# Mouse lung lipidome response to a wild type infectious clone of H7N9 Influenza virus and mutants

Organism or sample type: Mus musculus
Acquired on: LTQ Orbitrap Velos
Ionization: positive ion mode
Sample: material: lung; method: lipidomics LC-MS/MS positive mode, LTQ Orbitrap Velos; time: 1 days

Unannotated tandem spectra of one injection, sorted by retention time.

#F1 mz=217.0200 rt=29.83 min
(111.0796, 7), (115.0099, 9), (115.9928, 4), (129.0533, 11), (147.0609, 3),
(149.0884, 5), (155.0907, 40), (157.0911, 80), (158.0416, 13), (171.0970, 2),
(173.0559, 66), (174.9890, 5), (176.0159, 100), (188.1107, 4), (189.1617, 14),
(199.1057, 75), (200.1157, 9)

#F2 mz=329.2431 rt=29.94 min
(98.9843, 81), (116.9681, 8), (123.0416, 2), (137.0578, 2), (174.9917, 5),
(183.0631, 2), (195.0362, 20), (197.0780, 4), (255.1205, 5), (268.2637, 12),
(268.9508, 2), (329.2432, 100)

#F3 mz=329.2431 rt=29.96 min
(99.0104, 2), (137.0298, 3), (174.9940, 13), (176.9620, 8), (183.0230, 8),
(187.1302, 2), (195.0064, 5), (197.1271, 3), (209.1431, 4), (250.9419, 57),
(252.8954, 100), (255.0718, 13), (268.2917, 19), (269.2657, 4), (271.0544, 3),
(283.1274, 2), (284.1127, 12), (293.2751, 4), (294.2622, 2), (297.2204, 3),
(311.0484, 36), (312.1707, 13)

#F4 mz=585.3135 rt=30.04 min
(195.0000, 100), (213.1402, 6), (311.2552, 7), (353.3628, 9), (374.1418, 8),
(413.3614, 12), (431.2939, 7), (479.3464, 9), (483.2155, 6), (485.9692, 8),
(504.4713, 11), (522.4150, 17), (523.7054, 9), (525.2545, 16), (527.3632, 16),
(539.7587, 11), (540.4639, 30), (541.4550, 6), (549.3840, 10), (567.4520, 60),
(568.5339, 17), (576.6760, 8)

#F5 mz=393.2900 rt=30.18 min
(71.0929, 15), (113.0712, 29), (114.1235, 25), (115.1327, 4), (148.9431, 76),
(149.9348, 71), (150.9270, 42), (154.9031, 18), (166.9852, 15), (168.0200, 9),
(168.9895, 9), (261.0092, 4), (262.1208, 18), (263.0666, 15), (279.1178, 18),
(280.0759, 74), (281.0785, 100), (333.2304, 5), (348.2123, 5), (357.2668, 6),
(375.2658, 27), (376.2766, 4)

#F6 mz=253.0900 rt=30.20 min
(114.9834, 3), (121.0939, 3), (123.1450, 5), (135.1266, 2), (137.1488, 4),
(151.0338, 5), (155.1464, 3), (161.2035, 4), (165.1301, 4), (169.0600, 12),
(177.0999, 6), (181.1227, 2), (193.1098, 17), (195.0732, 66), (197.1422, 6),
(207.2639, 12), (211.0524, 81), (212.0490, 3), (217.1657, 27), (225.2783, 4),
(235.1570, 100), (235.9945, 6)

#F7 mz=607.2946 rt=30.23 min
(216.9371, 14), (323.2042, 17), (413.2546, 100), (414.1257, 4), (589.5250, 3)

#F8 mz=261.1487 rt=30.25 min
(107.0410, 8), (119.0444, 4), (127.0827, 5), (128.9357, 3), (135.1007, 5),
(136.9552, 5), (153.0584, 7), (171.0442, 7), (179.1127, 6), (187.0932, 15),
(198.0399, 11), (201.2339, 6), (203.1325, 11), (205.1515, 6), (215.1346, 10),
(219.0623, 9), (220.0448, 4), (225.2112, 12), (229.2821, 6), (233.1329, 16),
(243.1796, 100), (244.2016, 13)

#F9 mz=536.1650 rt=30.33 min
(100.1123, 3), (147.0659, 3), (149.0450, 57), (167.0556, 13), (221.0844, 11),
(223.0639, 11), (225.0432, 4), (239.0948, 5), (281.0515, 71), (299.0621, 100),
(326.9662, 6), (341.0185, 10), (344.9766, 26), (355.0704, 3), (359.0288, 15),
(415.0370, 41)

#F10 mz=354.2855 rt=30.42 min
(103.0335, 100), (175.0512, 71), (266.9601, 6), (309.2641, 4), (336.2991, 11),
(337.2057, 32)

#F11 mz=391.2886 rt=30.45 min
(71.0904, 13), (113.0768, 34), (148.9678, 100), (166.9819, 20), (260.2678, 4),
(261.1149, 21), (279.1266, 100)

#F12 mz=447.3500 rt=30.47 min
(85.0787, 15), (99.1286, 11), (141.0438, 55), (148.9315, 7), (253.2063, 2),
(287.3292, 2), (289.0656, 100), (307.2216, 28), (329.2646, 3), (335.3619, 6),
(343.1308, 4), (345.3378, 2), (359.3047, 2), (384.2888, 6), (387.2637, 8),
(388.2971, 8), (389.2945, 5), (401.3287, 4), (402.2688, 32), (403.2449, 3),
(429.2694, 21), (430.9908, 76)

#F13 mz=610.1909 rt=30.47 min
(100.1124, 2), (149.0451, 19), (167.0556, 5), (221.0847, 29), (225.0434, 3),
(239.0953, 14), (266.9996, 6), (281.0515, 17), (285.0101, 36), (299.0622, 20),
(344.9765, 5), (355.0705, 100), (400.9857, 12), (415.0374, 9), (418.9958, 8)

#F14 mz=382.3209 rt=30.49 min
(103.0756, 100), (122.9023, 5), (123.8425, 5), (161.0612, 5), (168.9674, 5),
(198.2534, 4), (215.1347, 5), (233.9255, 4), (237.1813, 5), (323.2265, 100),
(340.9986, 5), (341.2363, 59), (364.3323, 6)

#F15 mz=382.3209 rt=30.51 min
(103.0228, 100), (175.0523, 61), (200.1421, 3), (281.2577, 3), (283.1096, 5),
(308.3301, 3), (319.2415, 3), (320.9193, 2), (322.2004, 9), (323.2198, 69),
(324.1796, 10), (325.1182, 2), (337.2610, 26), (339.3079, 4), (340.3358, 6),
(341.2763, 52), (346.2675, 6), (347.1869, 4), (348.0852, 3), (354.3433, 2),
(364.3228, 59), (365.3191, 24)

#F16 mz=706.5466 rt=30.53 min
(184.0261, 100), (521.3402, 3), (643.5466, 2), (648.5748, 10), (661.6602, 5),
(688.6178, 11), (689.6348, 5)

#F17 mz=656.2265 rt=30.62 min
(207.0876, 8), (223.1179, 21), (281.0936, 3), (297.1597, 4), (341.3163, 5),
(355.0739, 32), (371.0901, 100), (372.2373, 4), (389.2410, 3), (429.0988, 6),
(431.3149, 3), (445.1064, 36), (466.4669, 3), (471.4027, 2), (521.1982, 3),
(575.5016, 4), (593.1574, 35), (594.3254, 2), (596.4166, 3), (611.3889, 6),
(638.5156, 7), (639.4689, 5)

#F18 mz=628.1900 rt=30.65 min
(199.1349, 3), (203.2422, 4), (341.3372, 100), (342.2934, 31), (355.2924, 4),
(371.1119, 7), (383.2218, 3), (395.3292, 4), (443.2669, 4), (445.3823, 3),
(453.3851, 5), (467.3730, 3), (505.4760, 4), (523.1122, 6), (547.5626, 4),
(565.5287, 12), (570.6106, 3), (583.6183, 4), (593.3986, 3), (609.6772, 4),
(610.5880, 17), (611.6674, 7)

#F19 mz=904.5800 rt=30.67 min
(478.4340, 10), (620.2943, 21), (628.5740, 11), (714.5746, 20), (719.6000, 37),
(767.6295, 10), (777.4293, 11), (817.6353, 100), (818.5757, 25), (828.3003, 14),
(830.6044, 18), (841.6173, 17), (844.3878, 21), (845.4385, 37), (846.7551, 28),
(848.5033, 9), (852.4846, 14), (868.5789, 31), (870.6161, 11), (872.6913, 15),
(886.5968, 75), (887.8228, 40)

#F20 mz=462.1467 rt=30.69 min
(169.1786, 2), (332.2717, 2), (381.2517, 3), (399.2215, 8), (402.3335, 3),
(417.3697, 4), (444.3523, 27), (445.1380, 100), (446.0458, 3)

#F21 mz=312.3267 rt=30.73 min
(137.1392, 6), (151.9933, 5), (166.1355, 8), (178.1216, 6), (180.9636, 6),
(183.0386, 6), (208.2675, 6), (218.1043, 6), (238.1414, 10), (239.2072, 6),
(249.0880, 9), (252.1761, 14), (253.0886, 6), (266.3133, 6), (267.1322, 36),
(268.0750, 9), (270.1240, 9), (276.2424, 15), (277.2525, 13), (284.2261, 17),
(294.1671, 100), (295.1530, 67)

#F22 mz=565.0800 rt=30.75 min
(281.0420, 4), (351.2397, 3), (355.3300, 4), (371.0307, 100), (403.1158, 3),
(405.3979, 3), (407.2555, 3), (434.9989, 3), (451.3712, 3), (460.5167, 4),
(467.3290, 3), (477.2120, 4), (481.1200, 3), (502.3409, 5), (505.3493, 13),
(506.3933, 3), (507.4269, 5), (520.4230, 7), (529.4124, 6), (546.7861, 16),
(547.5691, 31), (548.2455, 4)

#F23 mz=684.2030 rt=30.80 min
(100.1114, 2), (147.0651, 3), (149.0450, 44), (160.9548, 2), (167.0558, 8),
(207.0339, 3), (221.0844, 37), (223.0641, 7), (225.0430, 40), (239.0945, 17),
(266.9976, 5), (281.0514, 15), (285.0099, 36), (299.0624, 17), (324.9867, 7),
(341.0182, 55), (355.0706, 25), (359.0289, 100), (400.9861, 16), (418.9951, 9),
(429.0914, 5), (583.2366, 2)

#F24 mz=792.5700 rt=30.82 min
(95.0845, 3), (172.8117, 3), (184.0733, 100), (184.9551, 3), (185.0765, 5),
(218.9658, 3), (257.9086, 3), (285.8537, 3), (430.1577, 2), (438.0443, 3),
(465.2371, 12), (486.9862, 3), (509.2045, 8), (531.1170, 2), (554.2487, 3),
(606.4044, 3), (607.5579, 22)

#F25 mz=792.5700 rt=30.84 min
(605.7029, 10), (606.6357, 17), (607.6268, 100), (651.7192, 6), (774.6173, 9)

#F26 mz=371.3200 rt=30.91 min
(111.0365, 4), (128.9888, 31), (147.0024, 28), (194.9743, 4), (241.0939, 31),
(259.1476, 100), (259.7820, 4), (295.0058, 2), (328.9658, 16), (353.0984, 4),
(355.0533, 6)

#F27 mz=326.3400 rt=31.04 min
(163.1483, 3), (174.9502, 13), (250.9117, 100), (252.3091, 4), (256.2837, 6),
(257.2747, 4), (265.2105, 4), (266.2221, 8), (267.2013, 11), (268.1913, 6),
(269.1777, 3), (270.1453, 3), (271.0034, 3), (279.9626, 4), (281.1096, 27),
(284.3026, 13), (285.0805, 3), (290.1843, 10), (291.3176, 3), (298.0415, 4),
(308.1645, 50), (309.1870, 31)

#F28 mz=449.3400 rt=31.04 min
(123.1169, 60), (136.0977, 45), (183.1462, 56), (196.8777, 49), (201.0060, 44),
(255.0043, 100), (287.1602, 41), (360.7657, 47), (370.3555, 47), (393.1135, 43),
(400.4655, 49), (401.4896, 59)

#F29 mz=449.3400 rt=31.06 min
(279.1863, 4), (289.3193, 8), (290.2108, 9), (291.2358, 11), (303.2382, 4),
(305.3517, 5), (307.3010, 5), (309.2903, 7), (329.3732, 7), (361.2647, 10),
(375.2693, 7), (377.2345, 6), (386.4048, 13), (389.2473, 27), (391.2522, 13),
(393.2120, 17), (403.2325, 8), (404.2975, 32), (413.3885, 10), (431.3126, 100),
(432.3167, 27), (433.1459, 24)

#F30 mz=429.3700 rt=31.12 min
(156.1646, 3), (174.0635, 21), (208.9510, 6), (269.1854, 3), (270.2048, 3),
(271.1917, 7), (297.2369, 47), (318.8921, 40), (319.9224, 5), (340.9916, 100),
(342.0060, 21), (359.0823, 2), (366.2442, 3), (370.9642, 4), (384.3501, 6),
(385.2852, 2), (388.2844, 4), (411.2556, 9), (412.3619, 6)

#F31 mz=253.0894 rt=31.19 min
(59.0697, 40), (99.1379, 3), (109.1225, 3), (110.9740, 4), (123.0855, 4),
(137.0780, 3), (139.0294, 3), (149.1245, 2), (162.9633, 3), (169.0257, 8),
(175.1099, 3), (177.0659, 5), (181.1500, 4), (193.0621, 22), (195.0213, 60),
(195.8654, 2), (197.1932, 9), (209.1657, 4), (211.0561, 90), (217.2739, 16),
(235.1608, 100), (236.1072, 8)

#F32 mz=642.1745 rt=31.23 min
(297.1436, 4), (369.3300, 3), (431.1408, 4), (467.5049, 2), (483.3506, 2),
(505.1714, 7), (560.6038, 2), (561.4592, 3), (563.1495, 4), (579.1155, 100),
(580.0065, 4), (582.1932, 5), (583.3625, 4), (584.5240, 3), (586.4279, 3),
(596.5095, 7), (597.2372, 17), (599.4668, 2), (607.4917, 3), (623.7480, 11),
(624.5024, 10), (625.4861, 7)

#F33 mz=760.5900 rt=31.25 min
(184.0011, 100), (281.0247, 15), (282.0511, 5), (282.9799, 10), (429.2136, 4),
(430.1527, 3), (431.1239, 9), (495.2170, 3), (503.2404, 3), (504.1165, 9),
(505.1233, 17), (506.1227, 3), (575.5240, 42), (617.5155, 3), (619.5774, 3),
(659.4099, 8), (676.3745, 2), (701.6564, 2), (702.4945, 3), (715.4221, 15),
(742.5358, 15), (743.5963, 14)

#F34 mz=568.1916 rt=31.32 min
(163.0000, 2), (371.0843, 44), (445.0385, 2), (463.2356, 3), (487.4374, 3),
(503.1608, 3), (505.4488, 6), (518.5510, 9), (519.1716, 100), (523.4784, 11),
(550.3766, 10), (551.4000, 5)

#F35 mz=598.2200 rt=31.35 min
(357.0014, 2), (371.0775, 11), (372.0977, 8), (373.0680, 28), (447.0973, 2),
(505.1089, 7), (520.1846, 9), (521.1455, 100), (535.3682, 2)

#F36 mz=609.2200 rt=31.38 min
(267.3345, 18), (269.2440, 17), (355.0786, 52), (421.3331, 26), (477.4249, 13),
(479.3651, 21), (491.4008, 12), (510.3169, 16), (511.3565, 13), (521.3419, 27),
(524.1585, 14), (545.4983, 16), (546.5533, 20), (549.4506, 23), (550.3463, 17),
(551.3007, 25), (563.5642, 41), (564.6584, 45), (573.4348, 13), (590.5116, 52),
(591.4839, 100), (592.3775, 15)

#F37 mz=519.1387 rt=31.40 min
(100.1127, 14), (149.0451, 59), (165.0062, 6), (167.0572, 11), (221.0845, 12),
(253.1427, 9), (281.0516, 84), (299.0623, 100), (326.9649, 9), (341.0207, 9),
(344.9777, 24), (359.0316, 9), (392.9817, 6), (402.8639, 6), (408.6533, 7),
(418.2267, 11), (464.0507, 7)

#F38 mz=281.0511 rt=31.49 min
(104.9923, 1), (109.1015, 1), (179.0933, 1), (221.1408, 1), (248.9869, 1),
(265.0201, 19), (266.9992, 5), (281.0516, 100)

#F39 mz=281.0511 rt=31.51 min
(105.0688, 4), (111.0951, 4), (137.1131, 4), (151.1613, 7), (165.1025, 6),
(168.9822, 4), (197.2127, 4), (205.1907, 5), (206.1804, 4), (209.1393, 8),
(217.0812, 5), (221.1828, 71), (222.0087, 5), (223.1137, 5), (226.1985, 4),
(235.1742, 9), (239.1581, 8), (245.2589, 23), (249.2148, 5), (253.2987, 6),
(263.1537, 100), (264.0872, 9)

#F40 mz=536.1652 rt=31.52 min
(147.0660, 3), (149.0450, 56), (167.0555, 13), (221.0844, 10), (223.0636, 9),
(225.0431, 4), (239.0948, 6), (281.0515, 75), (299.0621, 100), (326.9657, 6),
(341.0182, 10), (344.9765, 23), (355.0707, 2), (359.0287, 16), (415.0371, 48)

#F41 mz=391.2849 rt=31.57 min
(71.1042, 12), (113.0416, 31), (148.9633, 100), (166.9746, 22), (260.9987, 22),
(279.0606, 93), (279.8397, 2), (289.2329, 4), (373.2681, 4)

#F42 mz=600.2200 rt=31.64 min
(313.3183, 4), (359.0417, 2), (371.3446, 2), (372.1620, 4), (373.1028, 17),
(374.1231, 8), (375.0581, 19), (506.1736, 3), (507.0703, 11), (521.3353, 4),
(522.2565, 13), (523.1353, 100), (537.3460, 7), (555.4286, 3), (581.5749, 2),
(582.3880, 7), (583.4912, 5)

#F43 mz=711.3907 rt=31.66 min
(291.3230, 10), (297.0399, 14), (425.4487, 9), (426.1454, 9), (479.3880, 10),
(526.4661, 31), (545.3344, 19), (587.5385, 43), (613.5459, 29), (624.1885, 18),
(637.2471, 14), (648.4432, 40), (651.4324, 38), (652.1168, 11), (653.4203, 72),
(655.4005, 17), (666.6331, 43), (675.5533, 24), (679.5090, 10), (693.5792, 100),
(694.5109, 21), (702.4148, 11)

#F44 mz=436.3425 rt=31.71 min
(98.0093, 5), (98.9844, 40), (100.1124, 100), (122.8820, 4), (130.1548, 5),
(137.9574, 4), (149.0235, 78), (153.1821, 5), (153.8990, 4), (167.0347, 7),
(189.0776, 6), (251.0474, 8), (260.8406, 5), (360.0630, 5), (369.1735, 4)

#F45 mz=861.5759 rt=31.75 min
(207.9771, 4), (219.1617, 8), (486.2014, 7), (498.3373, 9), (524.2465, 7),
(552.3745, 3), (591.2004, 6), (592.2504, 100), (601.5345, 5), (648.2556, 18),
(654.7317, 5), (675.6013, 3), (676.6001, 27), (763.5817, 3), (770.5297, 3),
(774.6082, 17), (787.5916, 11), (802.6322, 4), (818.5439, 3), (825.4717, 3),
(843.6415, 14), (844.6602, 5)

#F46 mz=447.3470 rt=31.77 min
(85.0503, 17), (99.1090, 17), (141.0336, 76), (149.0073, 10), (288.0360, 4),
(289.0289, 100), (307.0954, 37), (328.7396, 3), (342.9743, 4), (366.4039, 3),
(373.3129, 3), (384.2304, 7), (387.2951, 6), (389.1869, 7), (391.0877, 31),
(402.2042, 12), (403.2026, 3), (417.1978, 5), (429.3771, 31), (430.1446, 8),
(431.0760, 88), (432.2164, 4)

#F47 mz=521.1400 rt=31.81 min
(223.0417, 10), (281.0192, 36), (281.9863, 12), (282.9460, 35), (297.1336, 8),
(298.9567, 10), (366.3806, 8), (367.3600, 3), (417.0375, 2), (447.4479, 2),
(461.2693, 5), (463.3789, 3), (475.4019, 5), (476.3363, 5), (485.4598, 2),
(502.4132, 27), (503.3111, 30), (504.3048, 13), (505.1195, 100)

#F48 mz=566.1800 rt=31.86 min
(184.0192, 11), (222.9540, 6), (281.0952, 14), (297.1256, 7), (298.9544, 16),
(371.0519, 18), (372.0886, 21), (436.2609, 9), (468.4877, 6), (476.9746, 8),
(489.5241, 5), (502.7261, 7), (503.4907, 17), (505.3338, 7), (506.3708, 14),
(508.5740, 9), (520.6165, 7), (521.3121, 100), (522.4742, 7), (530.2823, 6),
(547.5311, 21), (548.4116, 94)

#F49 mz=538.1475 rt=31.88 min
(281.0618, 7), (282.0203, 5), (283.0530, 12), (477.4498, 3), (493.4299, 5),
(505.1817, 39), (519.5133, 3), (521.0741, 100)

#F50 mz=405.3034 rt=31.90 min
(71.0513, 22), (85.0644, 43), (99.1108, 46), (113.0577, 53), (127.1271, 53),
(141.0675, 41), (148.9112, 38), (232.9599, 17), (246.9939, 91), (261.0944, 69),
(265.0896, 40), (274.3093, 18), (275.1652, 100), (279.1461, 16), (289.1505, 44),
(293.1591, 23), (303.1964, 13), (307.2115, 33), (331.2723, 12), (342.1917, 16),
(345.2558, 17), (387.3066, 57)

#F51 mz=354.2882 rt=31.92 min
(103.0590, 100), (175.0828, 69), (267.0255, 8), (309.2688, 5), (336.3343, 8),
(337.2686, 33)

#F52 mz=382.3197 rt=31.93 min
(103.0756, 100), (134.8356, 5), (180.0097, 5), (249.0218, 5), (263.1422, 5),
(267.1169, 5), (347.6531, 6)

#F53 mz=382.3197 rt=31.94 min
(103.0068, 100), (119.0338, 2), (169.1130, 2), (175.0197, 65), (222.1069, 3),
(283.1530, 3), (319.1523, 4), (322.1338, 6), (325.1523, 4), (337.0857, 34),
(338.0203, 2), (339.0471, 3), (340.2648, 4), (346.4284, 3), (364.1888, 33),
(365.2121, 11)

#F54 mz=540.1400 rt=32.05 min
(282.8987, 7), (285.1125, 5), (340.3717, 9), (355.2680, 4), (427.3810, 5),
(435.2528, 4), (437.5168, 6), (459.3967, 8), (476.5652, 5), (477.4965, 28),
(479.3552, 5), (480.2010, 8), (483.8688, 4), (494.5479, 5), (495.3509, 38),
(505.4599, 5), (507.1833, 32), (521.3903, 8), (522.4991, 38), (523.1675, 100),
(523.9845, 9), (531.9694, 4)

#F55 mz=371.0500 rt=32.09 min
(111.0860, 3), (128.9283, 19), (146.9420, 18), (160.9713, 2), (194.9310, 21),
(237.0848, 3), (240.9902, 23), (259.0894, 77), (294.9810, 12), (310.9532, 14),
(313.1244, 3), (325.3410, 3), (326.2061, 2), (328.9628, 100), (353.0162, 28),
(355.0265, 50), (371.0528, 4)

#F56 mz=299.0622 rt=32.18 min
(109.1017, 64), (125.0567, 52), (128.0754, 72), (226.0117, 55), (243.0638, 72),
(243.1384, 90), (245.8760, 60), (249.0360, 100), (250.1628, 63), (257.9247, 60)

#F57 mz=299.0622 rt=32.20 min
(163.1214, 6), (173.1879, 6), (181.0727, 5), (199.1026, 45), (203.1829, 8),
(209.1731, 10), (217.1952, 6), (235.2642, 11), (239.2988, 46), (241.0448, 9),
(243.2596, 11), (253.2155, 24), (254.2745, 16), (255.1333, 10), (257.1701, 17),
(258.0663, 9), (263.1271, 31), (264.2277, 9), (267.2263, 6), (281.2737, 100),
(282.1409, 19), (283.1538, 34)

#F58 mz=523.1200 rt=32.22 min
(223.1028, 14), (224.0928, 5), (224.9468, 20), (280.9751, 34), (282.0857, 13),
(282.9865, 47), (297.1595, 13), (299.0080, 23), (300.2668, 8), (301.0835, 10),
(305.0609, 6), (449.3537, 4), (459.3708, 14), (460.3096, 14), (463.3964, 13),
(465.2978, 12), (477.4370, 17), (478.3904, 12), (487.4514, 8), (504.3651, 42),
(505.2953, 100), (506.2908, 11)

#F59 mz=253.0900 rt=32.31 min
(113.0971, 2), (115.1415, 3), (123.1439, 4), (141.1254, 4), (147.0387, 2),
(155.0796, 4), (168.9761, 10), (175.0783, 10), (177.1841, 3), (189.1397, 3),
(193.0036, 20), (195.0066, 77), (196.1555, 4), (197.1173, 12), (207.2624, 15),
(209.1180, 2), (210.9744, 88), (217.2286, 22), (225.1758, 7), (235.1230, 100),
(235.9144, 5)

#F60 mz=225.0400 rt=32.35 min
(82.9982, 3), (97.0766, 3), (99.0706, 2), (111.1323, 3), (125.0893, 3),
(136.9883, 9), (141.0816, 9), (142.9864, 2), (149.1136, 5), (151.1077, 4),
(155.1601, 3), (165.1490, 8), (167.1556, 8), (179.1354, 13), (181.0312, 4),
(183.0479, 22), (189.1501, 13), (194.8692, 3), (197.1010, 9), (207.0609, 80),
(207.8987, 5), (208.9682, 100)

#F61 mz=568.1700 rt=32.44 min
(239.1338, 4), (255.2565, 4), (297.1555, 6), (319.0779, 4), (364.1988, 4),
(373.1102, 4), (381.1674, 8), (426.4774, 4), (463.2321, 4), (477.5161, 6),
(487.1729, 4), (504.4206, 6), (505.4462, 28), (507.4772, 4), (508.7319, 5),
(509.3504, 10), (519.2471, 13), (523.2226, 100), (524.4493, 6), (533.8421, 4),
(550.2886, 16), (551.4482, 16)

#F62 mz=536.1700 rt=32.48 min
(147.0657, 4), (149.0450, 63), (167.0555, 12), (221.0845, 12), (223.0638, 9),
(225.0434, 5), (239.0950, 5), (281.0515, 73), (299.0622, 100), (326.9664, 7),
(341.0182, 9), (344.9767, 28), (355.0709, 3), (359.0289, 16), (415.0371, 38)

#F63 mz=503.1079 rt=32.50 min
(147.0658, 5), (149.0450, 100), (151.8093, 3), (167.0553, 26), (175.1993, 3),
(203.0774, 3), (221.0848, 16), (225.0428, 4), (239.0945, 8), (273.0946, 4),
(279.9384, 3), (281.0514, 72), (281.9272, 3), (299.0620, 88), (306.9593, 3),
(325.3347, 3), (326.9663, 8), (341.0172, 13), (344.9762, 39), (359.0287, 22),
(393.3117, 3), (415.0368, 36)
